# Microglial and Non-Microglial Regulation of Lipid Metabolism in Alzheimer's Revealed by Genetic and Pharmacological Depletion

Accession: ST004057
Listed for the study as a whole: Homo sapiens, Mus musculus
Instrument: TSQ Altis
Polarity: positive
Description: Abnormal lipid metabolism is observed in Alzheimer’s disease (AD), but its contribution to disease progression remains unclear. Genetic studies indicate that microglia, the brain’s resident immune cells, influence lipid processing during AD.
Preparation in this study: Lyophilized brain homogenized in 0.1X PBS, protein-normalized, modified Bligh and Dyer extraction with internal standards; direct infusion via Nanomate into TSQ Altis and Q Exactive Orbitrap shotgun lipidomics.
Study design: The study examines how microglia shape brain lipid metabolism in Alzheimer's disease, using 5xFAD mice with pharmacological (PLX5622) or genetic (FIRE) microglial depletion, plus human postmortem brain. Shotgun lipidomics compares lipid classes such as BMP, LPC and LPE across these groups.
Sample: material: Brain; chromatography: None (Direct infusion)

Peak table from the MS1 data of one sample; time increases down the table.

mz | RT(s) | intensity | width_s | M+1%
952.1 | 360 | 4.2e5 | 25 | -
635.0 | 360 | 4.2e5 | 55 | -
883.8 | 360 | 4.0e5 | 5 | -
884.7 | 360 | 3.9e5 | 29 | -
979.1 | 360 | 3.8e5 | 24 | -
645.7 | 360 | 3.7e5 | 25 | -
744.1 | 360 | 3.7e5 | 11 | -
702.6 | 360 | 3.6e5 | 19 | -
913.0 | 361 | 4.1e5 | 32 | -
829.3 | 361 | 3.8e5 | 10 | -
684.7 | 361 | 3.7e5 | 14 | -
720.1 | 361 | 3.3e5 | 5 | -
646.0 | 361 | 2.3e5 | 10 | -
935.3 | 362 | 4.3e5 | 21 | -
946.1 | 362 | 4.3e5 | 10 | -
617.0 | 362 | 4.1e5 | 15 | -
606.0 | 362 | 3.9e5 | 49 | -
714.5 | 362 | 3.9e5 | 15 | -
855.9 | 362 | 3.3e5 | 15 | -
664.0 | 362 | 3.0e5 | 26 | -
678.4 | 362 | 2.5e5 | 10 | -
867.1 | 363 | 3.9e5 | 8 | -
919.9 | 363 | 3.9e5 | 12 | -
961.6 | 363 | 3.8e5 | 10 | -
990.8 | 363 | 3.8e5 | 15 | -
677.9 | 363 | 3.7e5 | 18 | -
968.1 | 363 | 3.3e5 | 4 | -
612.0 | 363 | 2.9e5 | 19 | -
707.5 | 364 | 4.0e5 | 39 | -
674.3 | 364 | 3.9e5 | 14 | -
756.9 | 364 | 3.9e5 | 8 | -
713.3 | 364 | 3.8e5 | 34 | -
608.7 | 364 | 3.8e5 | 15 | -
966.2 | 364 | 3.7e5 | 14 | -
965.1 | 364 | 3.6e5 | 7 | -
944.6 | 364 | 4.2e5 | 65 | -
940.1 | 364 | 4.1e5 | 10 | -
986.7 | 364 | 4.0e5 | 19 | 93
900.0 | 364 | 3.8e5 | 18 | -
915.5 | 364 | 3.8e5 | 6 | -
666.5 | 364 | 3.8e5 | 18 | -
626.1 | 364 | 3.6e5 | 57 | -
613.8 | 364 | 3.4e5 | 14 | -
858.0 | 364 | 3.4e5 | 9 | -
926.7 | 364 | 2.8e5 | 3 | -
727.3 | 364 | 2.8e5 | 15 | -
632.3 | 365 | 3.9e5 | 6 | -
611.6 | 365 | 3.5e5 | 22 | -
636.0 | 365 | 3.2e5 | 17 | -
621.8 | 365 | 2.9e5 | 15 | -
658.5 | 366 | 3.9e5 | 26 | -
665.5 | 366 | 3.8e5 | 344 | -
676.5 | 366 | 3.7e5 | 17 | -
661.0 | 366 | 3.5e5 | 31 | -
958.7 | 366 | 3.1e5 | 5 | -
658.0 | 366 | 1.9e5 | 4 | -
990.1 | 367 | 4.0e5 | 27 | -
669.9 | 367 | 3.9e5 | 14 | -
654.8 | 367 | 3.8e5 | 11 | -
857.1 | 367 | 3.8e5 | 12 | -
653.8 | 367 | 3.8e5 | 10 | -
628.5 | 367 | 3.5e5 | 46 | -
846.8 | 367 | 2.9e5 | 7 | -
825.8 | 368 | 4.0e5 | 7 | -
690.5 | 368 | 4.0e5 | 36 | -
630.8 | 368 | 3.8e5 | 8 | -
863.0 | 368 | 3.7e5 | 8 | -
889.0 | 368 | 3.5e5 | 9 | -
638.1 | 368 | 3.2e5 | 8 | -
978.4 | 368 | 4.3e5 | 19 | -
730.9 | 368 | 4.2e5 | 11 | -
705.9 | 368 | 4.1e5 | 31 | -
954.7 | 368 | 3.9e5 | 17 | -
887.4 | 368 | 3.7e5 | 35 | -
622.6 | 368 | 3.3e5 | 14 | -
698.4 | 369 | 4.3e5 | 76 | -
707.7 | 369 | 4.2e5 | 14 | -
613.4 | 369 | 4.2e5 | 6 | -
963.0 | 369 | 4.0e5 | 8 | -
845.9 | 369 | 3.9e5 | 14 | -
992.0 | 369 | 3.9e5 | 32 | -
891.0 | 369 | 3.7e5 | 12 | -
913.9 | 369 | 3.6e5 | 25 | -
941.0 | 369 | 3.6e5 | 38 | -
961.7 | 369 | 3.6e5 | 19 | -
648.1 | 369 | 3.2e5 | 11 | -
915.8 | 370 | 3.9e5 | 5 | -
843.8 | 370 | 3.6e5 | 8 | -
987.8 | 370 | 3.5e5 | 8 | -
968.5 | 371 | 4.2e5 | 22 | -
956.8 | 371 | 4.2e5 | 29 | -
617.2 | 371 | 4.1e5 | 30 | -
825.0 | 371 | 4.1e5 | 10 | -
909.3 | 371 | 3.9e5 | 18 | 86
673.8 | 371 | 3.9e5 | 20 | -
714.9 | 371 | 3.8e5 | 15 | -
973.3 | 371 | 3.7e5 | 22 | -
943.1 | 371 | 3.5e5 | 10 | -
618.4 | 371 | 3.4e5 | 9 | -
843.0 | 371 | 3.4e5 | 10 | -
